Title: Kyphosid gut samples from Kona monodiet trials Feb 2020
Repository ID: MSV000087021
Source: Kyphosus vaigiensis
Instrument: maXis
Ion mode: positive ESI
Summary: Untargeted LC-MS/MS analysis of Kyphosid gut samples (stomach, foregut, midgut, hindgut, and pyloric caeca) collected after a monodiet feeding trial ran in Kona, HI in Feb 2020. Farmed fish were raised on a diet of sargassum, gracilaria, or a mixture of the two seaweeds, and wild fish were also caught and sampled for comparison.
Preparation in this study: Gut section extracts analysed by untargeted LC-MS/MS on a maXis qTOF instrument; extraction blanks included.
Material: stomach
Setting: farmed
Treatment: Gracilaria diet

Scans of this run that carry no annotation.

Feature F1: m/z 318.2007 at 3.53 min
> 84.035|8%
> 84.071|17%
> 86.087|100%
> 110.065|12%
> 114.083|17%
> 120.073|25%
> 129.096|26%
> 159.108|85%
> 173.124|40%
> 199.177|14%

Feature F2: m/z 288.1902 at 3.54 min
> 84.071|12%
> 86.087|45%
> 110.063|10%
> 120.073|14%
> 129.096|100%
> 130.099|5%
> 132.096|10%
> 143.112|31%
> 157.091|5%
> 175.112|6%

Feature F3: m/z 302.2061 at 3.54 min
> 84.071|19%
> 86.087|43%
> 110.063|8%
> 120.074|11%
> 129.095|19%
> 130.080|9%
> 132.096|14%
> 143.112|100%
> 144.115|8%
> 157.129|8%

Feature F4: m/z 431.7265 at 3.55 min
> 86.087|26%
> 120.074|13%
> 128.100|12%
> 129.096|19%
> 136.070|11%
> 173.124|100%
> 175.114|17%
> 201.120|18%
> 215.135|11%
> 246.088|15%

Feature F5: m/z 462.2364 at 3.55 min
> 86.087|96%
> 104.045|64%
> 120.074|74%
> 129.096|100%
> 136.070|44%
> 157.092|34%
> 173.124|40%
> 187.140|51%
> 203.116|59%
> 243.131|41%

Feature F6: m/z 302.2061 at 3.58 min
> 84.071|40%
> 86.087|100%
> 110.063|15%
> 118.079|13%
> 120.074|19%
> 129.095|33%
> 130.080|13%
> 132.095|22%
> 143.112|88%
> 157.128|38%

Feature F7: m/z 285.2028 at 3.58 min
> 84.071|43%
> 86.087|81%
> 110.064|20%
> 129.096|72%
> 130.080|73%
> 147.107|83%
> 185.162|19%
> 226.152|18%
> 244.163|100%
> 245.165|12%

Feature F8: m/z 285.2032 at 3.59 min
> 84.071|43%
> 86.087|100%
> 110.064|18%
> 120.074|14%
> 129.095|51%
> 130.080|67%
> 147.107|78%
> 185.161|12%
> 226.152|19%
> 244.164|86%

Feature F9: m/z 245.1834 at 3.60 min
> 84.071|16%
> 86.087|100%
> 87.090|6%
> 103.047|4%
> 110.064|11%
> 120.073|14%
> 129.097|5%
> 146.113|7%
> 175.114|4%
> 187.138|4%

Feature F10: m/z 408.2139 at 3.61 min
> 84.071|22%
> 86.087|67%
> 110.063|18%
> 120.073|100%
> 129.096|44%
> 136.069|39%
> 141.097|16%
> 184.070|22%
> 201.120|63%
> 263.136|57%

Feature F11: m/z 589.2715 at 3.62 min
> 86.087|58%
> 120.073|13%
> 129.095|21%
> 157.128|100%
> 173.124|13%
> 185.124|43%
> 185.160|13%
> 201.119|15%
> 212.100|19%
> 215.135|14%

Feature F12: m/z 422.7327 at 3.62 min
> 86.087|62%
> 110.064|36%
> 120.074|100%
> 127.080|90%
> 129.095|78%
> 136.070|40%
> 147.107|48%
> 159.087|79%
> 258.153|57%
> 363.185|41%
